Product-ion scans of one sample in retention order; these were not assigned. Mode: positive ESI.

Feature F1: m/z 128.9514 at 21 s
* 55.935 / 51
* 68.950 / 14
* 70.958 / 12
* 79.000 / 10
* 82.064 / 14
* 84.079 / 27
* 88.076 / 21
* 97.008 / 100
* 99.093 / 11
* 106.979 / 10
* 108.960 / 25
* 110.062 / 17
* 113.109 / 14
* 116.971 / 11
* 118.961 / 17
* 120.022 / 15
* 123.946 / 23
* 125.960 / 11

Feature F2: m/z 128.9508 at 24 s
* 53.038 / 8
* 55.934 / 51
* 72.938 / 12
* 82.028 / 11
* 84.081 / 9
* 88.078 / 16
* 89.940 / 10
* 97.008 / 100
* 107.972 / 9
* 108.958 / 21
* 110.066 / 9
* 112.954 / 8
* 120.020 / 9
* 123.014 / 9
* 123.943 / 23
* 124.953 / 9
* 125.003 / 9
* 125.964 / 36

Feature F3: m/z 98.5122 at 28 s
* 55.933 / 27
* 57.936 / 17
* 85.925 / 34
* 87.005 / 49
* 89.944 / 28
* 90.949 / 38
* 96.009 / 100
* 96.995 / 37
* 97.008 / 20

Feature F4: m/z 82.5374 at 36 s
* 55.933 / 13
* 56.964 / 100
* 60.958 / 7
* 71.029 / 33
* 74.973 / 8
* 77.008 / 52
* 78.008 / 15
* 78.037 / 8
* 79.005 / 14
* 80.036 / 15
* 81.032 / 9

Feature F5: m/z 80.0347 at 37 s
* 46.995 / 38
* 56.965 / 100
* 58.993 / 30
* 58.998 / 28
* 71.067 / 11
* 74.975 / 10
* 77.010 / 85

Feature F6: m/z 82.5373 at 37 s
* 50.969 / 6
* 56.965 / 100
* 58.998 / 50
* 59.999 / 12
* 60.957 / 6
* 71.030 / 30
* 71.954 / 10
* 73.934 / 5
* 74.976 / 15
* 77.009 / 44
* 78.012 / 9
* 79.005 / 20

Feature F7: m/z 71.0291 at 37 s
* 49.987 / 9
* 55.040 / 4
* 56.965 / 4
* 58.998 / 100
* 59.520 / 12
* 63.460 / 4
* 67.997 / 4
* 68.527 / 55
* 71.030 / 39

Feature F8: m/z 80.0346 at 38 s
* 55.038 / 12
* 56.965 / 100
* 58.997 / 30
* 60.000 / 5
* 67.998 / 4
* 74.977 / 7
* 77.007 / 32
* 80.034 / 6

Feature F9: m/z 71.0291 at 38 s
* 49.988 / 6
* 58.997 / 100
* 59.520 / 14
* 59.957 / 7
* 60.388 / 8
* 61.611 / 28
* 62.023 / 18
* 68.133 / 7
* 68.527 / 62
* 68.990 / 8
* 69.028 / 8
* 69.109 / 8
* 71.029 / 77

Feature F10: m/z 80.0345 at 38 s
* 54.035 / 12
* 56.965 / 100
* 59.001 / 45
* 62.026 / 45
* 68.994 / 12
* 70.013 / 13
* 77.009 / 54

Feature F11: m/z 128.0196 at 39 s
* 56.964 / 2
* 71.952 / 3
* 82.016 / 2
* 84.961 / 6
* 86.993 / 3
* 100.026 / 2
* 105.003 / 10
* 107.973 / 3
* 118.035 / 33
* 119.036 / 3
* 120.031 / 3
* 120.038 / 2
* 120.981 / 5
* 123.014 / 100
* 124.015 / 15
* 125.012 / 6
* 128.019 / 4

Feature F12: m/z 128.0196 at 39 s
* 56.966 / 3
* 71.952 / 4
* 84.960 / 4
* 86.992 / 3
* 100.025 / 8
* 105.004 / 13
* 107.000 / 3
* 118.035 / 35
* 119.036 / 7
* 120.982 / 6
* 123.014 / 100
* 124.015 / 13
* 125.012 / 10
* 128.020 / 5

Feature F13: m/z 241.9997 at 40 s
* 106.951 / 14
* 144.983 / 4
* 153.010 / 21
* 154.013 / 8
* 155.007 / 7
* 162.994 / 53
* 163.996 / 16
* 164.990 / 10
* 181.004 / 4
* 190.988 / 17
* 191.002 / 7
* 191.990 / 5
* 192.993 / 6
* 218.984 / 100
* 219.986 / 29
* 220.981 / 25
* 220.994 / 8
* 236.974 / 4

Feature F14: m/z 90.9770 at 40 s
* 60.996 / 29
* 62.980 / 39
* 75.924 / 61
* 77.008 / 100
* 78.051 / 29
* 80.034 / 32
* 82.012 / 32

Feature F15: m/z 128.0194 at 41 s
* 55.934 / 6
* 56.967 / 20
* 71.951 / 4
* 84.961 / 4
* 86.060 / 4
* 86.992 / 4
* 97.008 / 4
* 100.024 / 16
* 102.973 / 9
* 105.007 / 18
* 109.076 / 4
* 118.034 / 38
* 120.030 / 8
* 120.983 / 13
* 123.013 / 100
* 123.891 / 6
* 124.017 / 29
* 125.011 / 16

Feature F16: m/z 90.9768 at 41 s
* 58.999 / 100
* 62.981 / 84
* 69.998 / 35
* 72.940 / 92
* 77.008 / 81
* 79.004 / 43

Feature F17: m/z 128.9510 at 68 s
* 53.937 / 15
* 55.934 / 42
* 56.047 / 18
* 67.039 / 12
* 70.064 / 8
* 71.929 / 10
* 78.998 / 11
* 82.064 / 20
* 84.069 / 23
* 97.008 / 100
* 106.011 / 14
* 106.965 / 41
* 106.982 / 16
* 108.959 / 34
* 111.118 / 12
* 116.964 / 15
* 125.961 / 23
* 128.951 / 19

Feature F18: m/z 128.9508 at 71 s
* 55.935 / 32
* 71.930 / 7
* 72.936 / 12
* 83.048 / 7
* 84.081 / 6
* 86.062 / 7
* 88.074 / 9
* 90.947 / 9
* 97.008 / 100
* 106.983 / 7
* 108.959 / 7
* 110.059 / 12
* 120.021 / 6
* 123.946 / 24
* 124.017 / 6
* 125.963 / 60
* 126.030 / 7
* 127.029 / 5

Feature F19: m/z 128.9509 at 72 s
* 55.933 / 45
* 69.001 / 20
* 69.013 / 10
* 71.928 / 11
* 72.937 / 20
* 82.064 / 11
* 84.083 / 14
* 86.078 / 9
* 90.948 / 7
* 97.008 / 100
* 102.090 / 7
* 106.983 / 7
* 107.958 / 13
* 108.958 / 14
* 123.950 / 30
* 125.963 / 35
* 126.974 / 10
* 128.948 / 18

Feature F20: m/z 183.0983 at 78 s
* 53.940 / 16
* 69.032 / 15
* 72.937 / 17
* 85.030 / 17
* 90.947 / 53
* 108.960 / 100
* 113.963 / 19
* 115.053 / 44
* 126.971 / 19
* 131.974 / 85
* 132.960 / 25
* 135.950 / 15
* 138.997 / 27
* 141.964 / 16
* 154.963 / 19
* 154.972 / 25
* 159.970 / 25
* 174.987 / 15

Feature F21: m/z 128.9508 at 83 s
* 55.019 / 10
* 55.934 / 41
* 59.930 / 7
* 70.066 / 8
* 78.996 / 17
* 82.067 / 11
* 82.076 / 9
* 84.067 / 9
* 85.086 / 8
* 88.075 / 10
* 96.949 / 8
* 97.008 / 100
* 108.963 / 12
* 109.048 / 8
* 116.931 / 7
* 120.030 / 8
* 123.944 / 15
* 125.960 / 14

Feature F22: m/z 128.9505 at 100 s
* 45.022 / 10
* 45.033 / 12
* 55.934 / 38
* 70.066 / 13
* 71.951 / 13
* 80.049 / 6
* 82.065 / 15
* 88.077 / 8
* 97.008 / 100
* 106.964 / 9
* 106.980 / 7
* 108.958 / 11
* 110.058 / 11
* 111.073 / 7
* 125.964 / 14
* 126.967 / 10
* 127.038 / 19
* 128.949 / 13

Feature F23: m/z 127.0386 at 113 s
* 55.054 / 16
* 55.934 / 37
* 70.064 / 6
* 82.064 / 7
* 84.080 / 14
* 84.960 / 14
* 87.091 / 6
* 88.985 / 8
* 89.938 / 7
* 90.952 / 7
* 91.051 / 5
* 97.007 / 100
* 99.010 / 6
* 106.977 / 7
* 108.957 / 7
* 111.033 / 10
* 116.965 / 10
* 123.945 / 13

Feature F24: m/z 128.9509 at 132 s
* 55.934 / 27
* 57.934 / 6
* 78.997 / 19
* 82.063 / 7
* 85.032 / 16
* 85.090 / 6
* 88.079 / 16
* 97.007 / 100
* 108.959 / 29
* 113.106 / 11
* 116.966 / 7
* 116.972 / 8
* 120.023 / 6
* 120.980 / 7
* 123.943 / 10
* 125.960 / 8
* 127.046 / 6
* 128.951 / 16

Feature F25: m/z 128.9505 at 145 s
* 55.933 / 26
* 57.058 / 9
* 67.936 / 9
* 70.012 / 11
* 77.038 / 12
* 78.996 / 14
* 82.064 / 12
* 84.079 / 13
* 90.950 / 8
* 97.007 / 100
* 100.074 / 14
* 104.145 / 9
* 110.064 / 12
* 119.016 / 8
* 123.946 / 14
* 125.966 / 27
* 126.050 / 9
* 126.969 / 14

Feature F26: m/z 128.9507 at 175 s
* 45.031 / 8
* 55.934 / 53
* 58.064 / 9
* 70.045 / 6
* 70.071 / 19
* 71.930 / 11
* 82.063 / 13
* 93.958 / 5
* 97.008 / 100
* 99.084 / 9
* 107.944 / 9
* 108.958 / 17
* 108.965 / 6
* 115.064 / 8
* 116.965 / 5
* 120.025 / 12
* 123.937 / 12
* 125.960 / 26

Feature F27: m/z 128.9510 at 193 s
* 55.016 / 12
* 55.933 / 32
* 70.065 / 10
* 72.933 / 13
* 78.998 / 13
* 81.072 / 9
* 83.072 / 22
* 87.036 / 15
* 88.076 / 27
* 97.008 / 100
* 105.933 / 11
* 107.949 / 12
* 108.958 / 20
* 116.063 / 10
* 119.949 / 12
* 120.981 / 17
* 125.960 / 15
* 126.969 / 12

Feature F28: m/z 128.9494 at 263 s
* 54.896 / 7
* 55.934 / 33
* 78.995 / 8
* 80.048 / 8
* 82.064 / 9
* 84.078 / 14
* 84.957 / 11
* 85.067 / 10
* 91.052 / 15
* 97.008 / 100
* 100.075 / 19
* 101.058 / 14
* 103.997 / 7
* 108.956 / 15
* 115.018 / 9
* 120.026 / 14
* 120.982 / 18
* 125.009 / 17

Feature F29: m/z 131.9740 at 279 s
* 56.049 / 7
* 56.964 / 11
* 58.066 / 36
* 74.927 / 6
* 78.998 / 13
* 81.033 / 5
* 85.084 / 5
* 86.095 / 10
* 87.042 / 13
* 90.903 / 15
* 90.951 / 14
* 91.054 / 4
* 97.006 / 100
* 118.033 / 7
* 119.893 / 6
* 121.961 / 8
* 123.017 / 12
* 124.999 / 21

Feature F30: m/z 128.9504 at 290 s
* 55.935 / 37
* 56.049 / 7
* 70.067 / 16
* 74.887 / 9
* 82.064 / 23
* 85.084 / 7
* 88.969 / 12
* 92.049 / 8
* 95.019 / 7
* 97.007 / 100
* 108.954 / 17
* 113.104 / 15
* 120.980 / 13
* 123.945 / 29
* 124.944 / 7
* 124.993 / 10
* 125.936 / 9
* 125.962 / 10

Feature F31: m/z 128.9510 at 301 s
* 55.934 / 18
* 55.939 / 5
* 82.064 / 8
* 84.081 / 19
* 88.077 / 13
* 90.903 / 14
* 97.007 / 100
* 101.895 / 6
* 102.048 / 5
* 106.028 / 5
* 108.955 / 10
* 116.965 / 6
* 120.024 / 5
* 125.005 / 5
* 125.946 / 5
* 125.960 / 36
* 126.970 / 11
* 128.950 / 5

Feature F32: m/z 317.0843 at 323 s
* 91.053 / 8
* 139.036 / 16
* 145.103 / 12
* 159.042 / 11
* 163.121 / 7
* 167.030 / 9
* 169.010 / 46
* 173.101 / 7
* 187.029 / 10
* 206.983 / 13
* 211.022 / 100
* 212.028 / 15
* 221.120 / 9
* 257.067 / 9
* 284.912 / 8
* 285.057 / 47
* 298.204 / 15
* 312.881 / 10

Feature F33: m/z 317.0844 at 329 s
* 97.025 / 3
* 139.037 / 11
* 141.017 / 9
* 159.066 / 2
* 167.030 / 6
* 169.011 / 23
* 211.021 / 100
* 212.024 / 10
* 213.030 / 5
* 225.042 / 5
* 229.038 / 3
* 252.052 / 2
* 285.060 / 43
* 286.060 / 4
* 286.070 / 5
* 317.083 / 30

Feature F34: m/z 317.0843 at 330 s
* 97.026 / 3
* 139.036 / 11
* 140.041 / 2
* 141.016 / 6
* 167.034 / 5
* 169.010 / 19
* 170.014 / 2
* 211.022 / 100
* 212.024 / 7
* 212.082 / 2
* 229.033 / 3
* 285.058 / 43
* 286.061 / 7
* 317.084 / 26

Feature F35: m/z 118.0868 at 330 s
* 55.055 / 17
* 57.059 / 12
* 58.066 / 34
* 59.073 / 20
* 59.929 / 13
* 60.043 / 13
* 73.026 / 9
* 90.948 / 9
* 96.993 / 8
* 97.009 / 29
* 106.961 / 8
* 108.962 / 20
* 109.030 / 12
* 110.965 / 14
* 112.956 / 9
* 114.968 / 8
* 115.006 / 19
* 118.086 / 100

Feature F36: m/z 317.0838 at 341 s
* 80.050 / 4
* 97.027 / 4
* 141.015 / 19
* 151.082 / 9
* 163.111 / 6
* 167.037 / 9
* 168.890 / 6
* 169.010 / 9
* 210.988 / 7
* 211.021 / 100
* 212.021 / 8
* 212.039 / 7
* 229.029 / 4
* 257.071 / 8
* 285.060 / 47
* 285.084 / 9
* 286.070 / 4
* 317.085 / 24

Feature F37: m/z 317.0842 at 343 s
* 121.089 / 10
* 133.102 / 9
* 139.032 / 9
* 141.015 / 8
* 159.075 / 12
* 167.034 / 8
* 169.010 / 19
* 173.066 / 15
* 203.174 / 8
* 211.022 / 100
* 212.023 / 12
* 225.039 / 8
* 229.047 / 14
* 281.057 / 9
* 285.042 / 9
* 285.062 / 53
* 286.077 / 9
* 317.082 / 29

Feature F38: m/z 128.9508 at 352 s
* 55.054 / 4
* 55.935 / 10
* 68.954 / 4
* 69.068 / 4
* 78.997 / 12
* 82.068 / 7
* 83.068 / 3
* 84.068 / 5
* 85.021 / 5
* 88.075 / 7
* 90.902 / 5
* 97.007 / 100
* 98.087 / 8
* 111.023 / 4
* 117.958 / 8
* 120.023 / 12
* 125.002 / 3
* 125.961 / 4

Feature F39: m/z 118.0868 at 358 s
* 55.053 / 29
* 57.933 / 15
* 58.064 / 27
* 59.074 / 25
* 59.929 / 15
* 60.044 / 25
* 65.939 / 8
* 74.974 / 13
* 76.929 / 8
* 76.935 / 7
* 88.970 / 8
* 96.994 / 14
* 97.000 / 8
* 97.008 / 15
* 108.960 / 14
* 114.968 / 7
* 116.002 / 8
* 118.090 / 100

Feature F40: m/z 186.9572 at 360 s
* 79.053 / 36
* 90.948 / 32
* 91.055 / 41
* 105.070 / 55
* 108.958 / 100
* 118.942 / 31
* 120.986 / 30
* 123.945 / 35
* 123.954 / 27
* 126.969 / 53
* 131.975 / 29
* 133.102 / 48
* 138.991 / 35
* 146.955 / 28
* 148.964 / 30
* 153.956 / 71
* 154.965 / 66
* 181.948 / 27

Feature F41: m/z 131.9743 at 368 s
* 45.035 / 17
* 56.963 / 13
* 58.066 / 18
* 60.956 / 14
* 67.932 / 9
* 68.952 / 11
* 71.930 / 16
* 78.984 / 10
* 85.079 / 13
* 86.098 / 23
* 88.075 / 21
* 90.949 / 9
* 92.900 / 14
* 95.015 / 16
* 97.008 / 100
* 99.006 / 17
* 105.071 / 10
* 113.106 / 19

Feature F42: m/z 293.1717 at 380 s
* 85.028 / 13
* 87.045 / 8
* 91.053 / 10
* 93.071 / 13
* 105.052 / 10
* 109.100 / 11
* 125.093 / 8
* 125.958 / 9
* 165.905 / 9
* 220.150 / 14
* 233.143 / 12
* 249.861 / 9
* 251.244 / 9
* 257.968 / 9
* 259.741 / 12
* 271.096 / 11
* 291.170 / 13
* 293.169 / 100

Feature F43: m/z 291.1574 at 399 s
* 105.073 / 18
* 116.104 / 30
* 119.091 / 30
* 133.060 / 35
* 135.086 / 19
* 137.041 / 17
* 143.093 / 17
* 148.090 / 19
* 150.071 / 19
* 175.151 / 23
* 195.014 / 19
* 198.120 / 17
* 202.167 / 20
* 242.098 / 17
* 270.099 / 23
* 275.169 / 19
* 289.144 / 34
* 291.155 / 100

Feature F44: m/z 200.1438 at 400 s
* 55.935 / 4
* 97.007 / 7
* 108.957 / 8
* 125.960 / 9
* 128.062 / 6
* 128.949 / 6
* 146.964 / 10
* 153.956 / 10
* 158.096 / 5
* 158.976 / 5
* 160.077 / 4
* 170.100 / 12
* 176.970 / 4
* 184.112 / 85
* 185.119 / 18
* 186.122 / 4
* 189.079 / 5
* 200.144 / 100

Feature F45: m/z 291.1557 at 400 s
* 81.070 / 52
* 91.058 / 13
* 123.117 / 13
* 133.065 / 13
* 157.005 / 13
* 157.099 / 13
* 172.983 / 18
* 176.977 / 19
* 185.148 / 18
* 202.118 / 15
* 211.083 / 18
* 213.123 / 23
* 216.892 / 13
* 233.121 / 20
* 248.985 / 16
* 273.238 / 16
* 289.142 / 16
* 291.154 / 100

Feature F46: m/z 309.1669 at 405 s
* 91.055 / 19
* 135.116 / 10
* 145.106 / 18
* 147.082 / 16
* 157.098 / 11
* 177.137 / 13
* 183.031 / 18
* 213.171 / 11
* 229.087 / 12
* 236.952 / 10
* 249.110 / 11
* 263.125 / 15
* 291.165 / 14
* 292.199 / 21
* 294.209 / 15
* 300.758 / 11
* 301.175 / 15
* 309.168 / 100

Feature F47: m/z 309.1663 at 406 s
* 101.099 / 8
* 119.090 / 6
* 121.028 / 6
* 143.013 / 6
* 172.989 / 7
* 193.018 / 5
* 213.110 / 5
* 220.893 / 7
* 222.096 / 7
* 229.161 / 6
* 231.050 / 5
* 236.889 / 7
* 258.947 / 5
* 291.165 / 5
* 307.063 / 10
* 307.148 / 7
* 307.157 / 6
* 309.165 / 100

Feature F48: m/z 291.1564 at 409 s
* 95.050 / 8
* 119.086 / 13
* 123.115 / 13
* 133.061 / 12
* 145.100 / 10
* 147.122 / 9
* 161.099 / 8
* 176.098 / 11
* 183.103 / 10
* 202.109 / 10
* 213.167 / 10
* 243.103 / 9
* 244.993 / 8
* 246.040 / 10
* 248.110 / 14
* 261.142 / 9
* 289.176 / 18
* 291.161 / 100

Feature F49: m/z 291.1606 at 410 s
* 98.975 / 62
* 103.053 / 48
* 105.071 / 69
* 107.053 / 75
* 107.087 / 70
* 133.069 / 57
* 135.079 / 54
* 144.089 / 77
* 147.084 / 61
* 147.092 / 57
* 194.960 / 82
* 230.010 / 48
* 232.167 / 66
* 238.941 / 95
* 244.059 / 48
* 284.850 / 100
* 287.031 / 52
* 289.142 / 70

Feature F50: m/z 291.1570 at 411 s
* 93.068 / 5
* 95.085 / 8
* 97.068 / 5
* 101.063 / 7
* 105.053 / 5
* 105.069 / 7
* 106.068 / 7
* 131.090 / 6
* 133.066 / 6
* 144.006 / 5
* 199.930 / 5
* 228.928 / 5
* 234.159 / 7
* 273.142 / 8
* 274.093 / 9
* 280.804 / 5
* 289.147 / 5
* 291.155 / 100

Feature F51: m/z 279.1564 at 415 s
* 58.064 / 42
* 59.068 / 10
* 91.053 / 15
* 105.036 / 23
* 109.068 / 13
* 109.103 / 13
* 159.124 / 9
* 161.134 / 12
* 173.056 / 10
* 177.091 / 12
* 203.938 / 11
* 203.947 / 11
* 219.051 / 14
* 246.138 / 12
* 249.149 / 12
* 251.168 / 18
* 262.257 / 12
* 279.155 / 100

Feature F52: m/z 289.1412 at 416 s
* 53.040 / 11
* 80.050 / 15
* 101.059 / 8
* 105.069 / 8
* 107.084 / 14
* 109.101 / 8
* 136.076 / 8
* 146.110 / 8
* 158.080 / 13
* 170.074 / 10
* 185.965 / 16
* 200.045 / 12
* 201.172 / 8
* 216.187 / 8
* 228.903 / 10
* 257.197 / 9
* 272.162 / 8
* 289.143 / 100

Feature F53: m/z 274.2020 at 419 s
* 55.055 / 3
* 81.070 / 5
* 91.055 / 3
* 93.069 / 3
* 107.087 / 6
* 109.102 / 100
* 110.104 / 9
* 127.112 / 15
* 151.113 / 3
* 153.095 / 5
* 155.106 / 5
* 163.115 / 21
* 181.119 / 4
* 185.146 / 3
* 219.184 / 3
* 221.154 / 12
* 222.164 / 4
* 239.081 / 3

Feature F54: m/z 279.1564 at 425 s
* 69.068 / 5
* 89.063 / 6
* 95.091 / 6
* 96.082 / 5
* 125.098 / 5
* 157.098 / 5
* 170.095 / 5
* 195.110 / 5
* 203.944 / 6
* 219.056 / 8
* 220.055 / 7
* 249.145 / 26
* 250.152 / 5
* 263.229 / 6
* 277.115 / 5
* 277.181 / 15
* 277.196 / 5
* 279.157 / 100

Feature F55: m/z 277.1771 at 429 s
* 59.069 / 11
* 87.049 / 12
* 93.071 / 8
* 110.106 / 9
* 119.089 / 9
* 122.065 / 7
* 144.000 / 8
* 147.119 / 10
* 149.133 / 12
* 150.093 / 10
* 187.142 / 8
* 200.132 / 10
* 201.070 / 9
* 222.110 / 8
* 232.211 / 8
* 249.153 / 9
* 275.168 / 8
* 277.181 / 100

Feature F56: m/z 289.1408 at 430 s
* 79.058 / 21
* 91.054 / 21
* 99.044 / 13
* 105.071 / 12
* 107.089 / 20
* 111.050 / 15
* 111.082 / 11
* 131.087 / 23
* 133.057 / 11
* 133.102 / 12
* 172.145 / 14
* 175.110 / 12
* 187.079 / 12
* 187.093 / 10
* 205.164 / 13
* 210.027 / 11
* 235.175 / 11
* 289.138 / 100

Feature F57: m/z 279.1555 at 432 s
* 55.935 / 20
* 79.056 / 30
* 91.055 / 19
* 114.973 / 20
* 156.097 / 18
* 164.110 / 33
* 171.107 / 21
* 173.053 / 22
* 176.029 / 18
* 179.112 / 22
* 203.075 / 22
* 219.935 / 19
* 221.063 / 19
* 234.234 / 23
* 249.141 / 22
* 277.142 / 23
* 277.174 / 95
* 279.154 / 100

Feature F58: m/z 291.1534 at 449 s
* 91.059 / 25
* 104.960 / 21
* 107.087 / 36
* 109.098 / 22
* 133.169 / 18
* 135.044 / 21
* 147.082 / 27
* 160.988 / 19
* 173.084 / 19
* 175.077 / 23
* 202.104 / 22
* 271.144 / 28
* 274.144 / 25
* 275.165 / 32
* 288.111 / 19
* 289.135 / 28
* 289.146 / 100
* 289.230 / 21

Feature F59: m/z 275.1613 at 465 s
* 81.071 / 19
* 99.045 / 17
* 103.078 / 20
* 119.084 / 12
* 131.071 / 9
* 131.097 / 11
* 157.099 / 11
* 168.989 / 13
* 170.815 / 11
* 188.041 / 13
* 190.975 / 13
* 215.021 / 13
* 221.162 / 13
* 248.912 / 13
* 254.912 / 10
* 257.148 / 18
* 273.160 / 18
* 275.164 / 100

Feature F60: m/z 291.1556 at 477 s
* 57.034 / 46
* 81.071 / 76
* 95.090 / 46
* 123.092 / 56
* 132.086 / 48
* 139.038 / 80
* 145.103 / 49
* 157.105 / 46
* 161.139 / 49
* 175.083 / 83
* 190.137 / 100
* 193.017 / 46
* 231.137 / 63
* 233.083 / 65
* 273.134 / 52
* 273.150 / 52
* 283.928 / 52
* 289.142 / 49

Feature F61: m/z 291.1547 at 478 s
* 55.053 / 58
* 91.054 / 94
* 97.066 / 85
* 105.070 / 65
* 109.102 / 54
* 113.057 / 58
* 123.119 / 60
* 131.085 / 69
* 137.057 / 57
* 139.038 / 97
* 143.084 / 63
* 145.100 / 100
* 147.090 / 89
* 159.115 / 60
* 175.118 / 98
* 247.175 / 55
* 254.132 / 71
* 289.153 / 82

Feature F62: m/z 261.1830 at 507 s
* 79.020 / 11
* 83.086 / 3
* 91.053 / 31
* 95.014 / 5
* 105.068 / 5
* 107.061 / 4
* 117.070 / 15
* 119.084 / 4
* 121.102 / 4
* 129.072 / 9
* 133.071 / 3
* 156.062 / 4
* 176.113 / 3
* 203.123 / 60
* 204.126 / 10
* 239.150 / 6
* 243.170 / 3
* 261.182 / 100

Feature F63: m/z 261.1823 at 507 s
* 79.022 / 3
* 83.082 / 3
* 91.056 / 16
* 95.088 / 3
* 105.069 / 4
* 117.069 / 24
* 119.086 / 5
* 133.103 / 4
* 164.153 / 3
* 166.838 / 3
* 179.088 / 3
* 201.110 / 4
* 203.124 / 51
* 204.124 / 9
* 204.136 / 5
* 221.138 / 3
* 239.147 / 5
* 261.182 / 100

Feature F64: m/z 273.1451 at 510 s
* 57.072 / 9
* 69.069 / 10
* 81.070 / 13
* 93.070 / 12
* 104.070 / 11
* 107.085 / 11
* 109.097 / 10
* 118.071 / 11
* 119.089 / 11
* 135.121 / 9
* 136.048 / 8
* 157.102 / 10
* 171.114 / 12
* 191.938 / 11
* 198.114 / 10
* 236.138 / 10
* 271.128 / 16
* 273.145 / 100

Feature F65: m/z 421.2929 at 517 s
* 81.069 / 2
* 91.051 / 1
* 143.002 / 2
* 159.082 / 2
* 198.136 / 2
* 199.136 / 2
* 204.134 / 1
* 233.124 / 1
* 242.054 / 3
* 256.190 / 2
* 313.185 / 2
* 316.155 / 2
* 324.974 / 1
* 356.098 / 2
* 391.378 / 2
* 402.289 / 2
* 419.279 / 48
* 421.294 / 100

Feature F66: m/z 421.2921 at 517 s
* 117.073 / 1
* 161.129 / 1
* 161.139 / 1
* 163.111 / 1
* 187.082 / 1
* 219.065 / 1
* 239.926 / 1
* 257.026 / 1
* 273.004 / 1
* 278.696 / 1
* 279.164 / 1
* 280.257 / 2
* 362.170 / 1
* 377.993 / 1
* 378.665 / 1
* 419.244 / 3
* 419.286 / 46
* 421.292 / 100

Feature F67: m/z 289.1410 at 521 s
* 81.070 / 61
* 95.086 / 100
* 105.070 / 71
* 107.087 / 84
* 109.102 / 57
* 119.085 / 91
* 127.115 / 62
* 135.117 / 50
* 147.120 / 87
* 149.132 / 64
* 157.101 / 75
* 171.124 / 60
* 185.136 / 72
* 188.992 / 60
* 189.013 / 57
* 201.158 / 64
* 271.153 / 82
* 287.172 / 50

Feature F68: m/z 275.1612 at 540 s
* 57.070 / 9
* 91.055 / 14
* 105.070 / 11
* 107.092 / 6
* 109.069 / 6
* 109.100 / 7
* 119.094 / 7
* 131.072 / 7
* 131.092 / 7
* 145.100 / 9
* 161.133 / 7
* 177.063 / 9
* 208.946 / 8
* 211.077 / 6
* 215.149 / 6
* 217.154 / 11
* 255.189 / 13
* 275.164 / 100

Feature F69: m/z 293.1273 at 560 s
* 69.073 / 1
* 85.027 / 1
* 257.149 / 1
* 267.919 / 1
* 283.039 / 1
* 291.166 / 1
* 293.127 / 100

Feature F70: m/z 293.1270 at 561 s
* 71.050 / 1
* 81.069 / 1
* 89.064 / 1
* 95.085 / 1
* 96.093 / 1
* 96.990 / 1
* 105.070 / 1
* 133.023 / 1
* 179.143 / 1
* 182.081 / 1
* 257.152 / 1
* 293.127 / 100

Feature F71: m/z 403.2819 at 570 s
* 95.088 / 3
* 99.046 / 3
* 105.073 / 3
* 129.061 / 5
* 133.102 / 5
* 149.103 / 7
* 238.184 / 4
* 243.172 / 3
* 253.225 / 3
* 271.246 / 4
* 279.234 / 4
* 298.294 / 4
* 326.918 / 4
* 340.154 / 3
* 351.209 / 4
* 397.394 / 3
* 401.266 / 66
* 403.283 / 100

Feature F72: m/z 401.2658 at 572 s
* 93.070 / 2
* 111.045 / 1
* 121.100 / 1
* 123.117 / 1
* 165.056 / 1
* 172.061 / 1
* 181.049 / 1
* 185.093 / 1
* 197.163 / 1
* 203.186 / 1
* 207.139 / 1
* 226.890 / 1
* 273.101 / 1
* 296.291 / 1
* 296.303 / 2
* 303.298 / 1
* 399.251 / 2
* 401.266 / 100

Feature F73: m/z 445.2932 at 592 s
* 83.010 / 1
* 93.071 / 1
* 109.100 / 1
* 155.111 / 1
* 162.111 / 1
* 215.143 / 1
* 225.107 / 1
* 225.118 / 1
* 269.227 / 1
* 307.246 / 1
* 385.270 / 15
* 386.273 / 2
* 386.290 / 2
* 387.278 / 1
* 443.274 / 2
* 443.293 / 1
* 445.291 / 100

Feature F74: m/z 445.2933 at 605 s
* 109.108 / 2
* 215.146 / 2
* 225.118 / 3
* 239.120 / 2
* 245.127 / 2
* 249.127 / 2
* 259.213 / 2
* 269.236 / 2
* 381.228 / 2
* 385.272 / 35
* 386.270 / 5
* 386.282 / 7
* 411.227 / 2
* 443.191 / 3
* 443.274 / 7
* 443.283 / 7
* 443.314 / 2
* 445.291 / 100

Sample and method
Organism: Dictyotales
Instrument: UHPLC-ESI-MS qTof
Preparation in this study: Algal samples extracted, analysed by UHPLC-ESI-qTOF MS/MS.
Title: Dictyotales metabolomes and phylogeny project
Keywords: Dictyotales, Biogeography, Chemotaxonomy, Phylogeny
